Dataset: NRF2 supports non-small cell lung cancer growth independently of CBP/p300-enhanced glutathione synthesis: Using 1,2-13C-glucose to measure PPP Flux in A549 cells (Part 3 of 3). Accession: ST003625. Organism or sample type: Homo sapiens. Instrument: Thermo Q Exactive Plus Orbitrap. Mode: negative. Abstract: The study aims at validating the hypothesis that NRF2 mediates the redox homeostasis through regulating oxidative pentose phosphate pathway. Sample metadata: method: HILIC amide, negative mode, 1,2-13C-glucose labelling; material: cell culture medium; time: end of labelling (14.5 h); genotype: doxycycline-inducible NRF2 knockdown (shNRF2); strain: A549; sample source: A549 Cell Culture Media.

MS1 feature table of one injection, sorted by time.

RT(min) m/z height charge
2.09 198.954 4.8e5 -
2.09 103.972 4.7e5 -
2.09 238.913 4.7e5 -
2.09 371.105 3.7e5 1
2.09 150.889 3.3e5 -
2.09 134.889 3.2e5 -
2.09 192.958 2.8e5 -
2.09 204.825 2.1e5 -
2.09 99.924 2.1e5 -
2.09 342.078 1.9e5 -
2.09 254.938 1.8e5 -
2.09 197.807 1.7e5 -
2.09 105.969 1.6e5 -
2.09 134.886 1.6e5 -
2.09 152.883 1.5e5 -
2.09 154.868 1.1e5 -
2.09 134.904 1.0e5 -
2.09 202.828 1.0e5 -
2.09 369.869 1.0e5 -
2.09 260.787 9.3e4 -
2.09 357.078 8.9e4 -
2.09 315.068 8.8e4 -
2.09 266.804 8.6e4 -
2.09 239.059 8.0e4 -
2.09 165.066 8.0e4 -
2.09 137.034 1.5e6 1
2.09 128.891 7.3e5 -
2.09 134.899 4.9e5 -
2.09 156.042 1.9e5 -
2.09 277.033 1.7e5 -
2.09 176.960 1.4e5 -
2.09 131.956 9.7e4 -
2.09 239.912 9.6e4 -
2.09 253.942 9.4e4 -
2.10 134.842 3.9e5 -
2.10 174.963 3.7e5 -
2.10 134.900 1.6e5 -
2.10 166.983 1.3e5 -
2.10 237.916 1.3e5 -
2.10 153.030 1.1e5 -
2.10 248.998 8.8e4 -
2.11 130.888 7.2e5 1
2.11 248.846 4.9e5 -
2.11 124.990 3.6e5 -
2.11 116.971 3.1e5 -
2.11 125.899 1.7e5 -
2.11 562.874 9.4e4 -
2.11 272.883 6.7e5 -
2.11 123.901 5.4e5 -
2.11 560.876 2.2e5 -
2.11 172.829 1.6e5 -
2.11 280.938 1.4e5 -
2.11 129.892 1.3e5 -
2.11 171.888 9.6e4 -
2.11 314.995 8.9e4 -
2.12 286.912 1.4e6 -
2.12 367.872 2.0e5 -
2.12 273.883 1.5e5 -
2.12 349.251 1.2e5 -
2.12 222.900 8.2e4 -
2.12 245.043 8.1e4 -
2.12 290.906 8.1e4 -
2.12 232.924 7.1e5 -
2.12 172.957 5.8e5 -
2.12 100.932 5.4e5 -
2.12 132.953 4.2e5 -
2.12 287.911 2.2e5 -
2.12 144.922 2.0e5 -
2.12 236.929 1.7e5 -
2.12 234.921 1.0e5 -
2.12 350.867 9.9e4 -
2.12 248.948 9.5e4 -
2.12 174.953 9.1e4 -
2.12 199.953 8.4e4 -
2.12 366.886 8.1e4 -
2.12 288.909 6.5e5 -
2.12 336.898 2.2e5 -
2.12 182.836 1.4e5 -
2.12 233.924 1.1e5 -
2.13 209.934 9.7e5 -
2.13 211.931 4.1e5 -
2.13 154.946 1.9e5 -
2.13 251.945 1.3e5 -
2.13 386.944 1.2e5 -
2.13 270.898 1.0e5 -
2.13 130.956 9.3e5 -
2.13 180.839 6.9e5 -
2.13 178.839 5.4e5 -
2.13 249.100 4.8e5 -
2.13 134.944 3.3e5 -
2.13 268.901 2.2e5 -
2.13 168.913 2.2e5 -
2.13 125.899 1.9e5 -
2.13 136.942 1.1e5 -
2.14 300.968 1.5e5 -
2.14 127.896 9.3e4 -
2.14 173.957 8.0e4 -
2.15 157.862 1.1e5 -
2.15 115.919 9.9e4 -
2.15 178.843 8.8e5 -
2.15 70.945 1.7e5 -
2.16 330.919 1.1e6 1
2.16 250.945 2.2e5 -
2.16 162.838 1.5e5 -
2.16 194.955 8.9e4 -
2.16 312.908 6.6e5 1
2.16 134.864 5.2e5 -
2.16 258.921 3.9e5 -
2.16 257.924 1.1e5 -
2.16 234.931 1.1e5 -
2.16 172.842 8.8e4 -
2.16 176.842 1.3e6 -
2.16 132.867 8.3e5 -
2.16 134.843 3.4e5 -
2.16 156.944 2.4e5 -
2.16 136.862 2.2e5 -
2.16 72.942 1.6e5 -
2.16 170.910 1.4e5 -
2.16 259.920 1.1e5 -
2.17 146.866 1.4e6 -
2.17 329.923 3.4e5 -
2.17 276.931 2.7e5 -
2.17 259.936 1.5e5 -
2.17 190.970 1.1e5 -
2.17 192.967 8.2e4 -
2.17 130.956 1.0e6 -
2.17 153.868 1.0e6 -
2.17 346.872 7.7e5 -
2.17 348.869 6.3e5 -
2.17 108.901 6.1e5 -
2.17 155.865 6.0e5 -
2.17 250.981 5.2e5 -
2.17 159.938 4.5e5 -
2.17 110.898 4.3e5 -
2.17 257.939 3.9e5 -
2.17 136.897 3.2e5 -
2.17 116.971 2.9e5 -
2.17 125.899 2.0e5 -
2.17 118.898 2.0e5 -
2.17 160.841 1.5e5 -
2.18 144.869 1.5e6 -
2.18 471.943 3.3e5 -
2.18 311.912 1.7e5 -
2.18 210.939 1.2e5 -
2.18 148.863 5.2e5 -
2.18 212.928 3.4e5 -
2.18 252.978 2.3e5 -
2.19 99.924 2.2e5 -
2.19 364.889 1.8e5 -
2.19 137.939 1.5e5 -
2.19 95.980 1.1e5 -
2.19 289.908 9.4e4 -
2.19 195.077 8.3e4 -
2.19 96.921 5.5e5 -
2.19 78.950 2.1e5 -
2.19 118.968 1.4e5 -
2.19 112.895 8.2e4 -
2.20 128.891 6.8e5 -
2.20 249.096 2.6e5 -
2.20 321.023 2.3e5 -
2.20 222.968 2.0e5 -
2.20 195.810 1.3e5 -
2.20 160.934 1.1e6 -
2.20 132.867 7.2e5 -
2.20 171.831 6.9e5 -
2.20 138.889 5.9e5 -
2.20 248.847 5.1e5 -
2.20 252.941 5.0e5 -
2.20 238.913 4.8e5 -
2.20 103.972 4.7e5 -
2.20 220.970 4.1e5 -
2.20 116.971 2.7e5 -
2.20 76.953 2.6e5 -
2.20 105.969 2.2e5 -
2.20 173.828 1.7e5 -
2.20 136.839 1.6e5 -
2.20 469.141 1.5e5 -
2.20 373.101 1.4e5 -
2.20 85.998 1.3e5 -
2.20 237.916 1.3e5 -
2.20 164.838 1.2e5 -
2.20 323.020 1.1e5 -
2.20 173.967 1.1e5 -
2.20 199.804 1.1e5 -
2.20 344.075 9.9e4 -
2.20 159.029 9.3e4 -
2.20 158.988 9.2e4 -
2.20 156.865 9.0e4 -
2.20 293.028 8.8e4 -
2.20 206.822 8.7e4 -
2.20 111.030 8.2e4 -
2.20 155.070 8.1e4 -
2.20 241.030 2.1e5 -
2.20 156.042 1.8e5 -
2.20 342.078 1.8e5 -
2.20 273.057 1.6e5 -
2.20 400.101 1.5e5 -
2.20 161.935 1.5e5 -
2.20 152.886 1.2e5 -
2.20 180.057 1.1e5 -
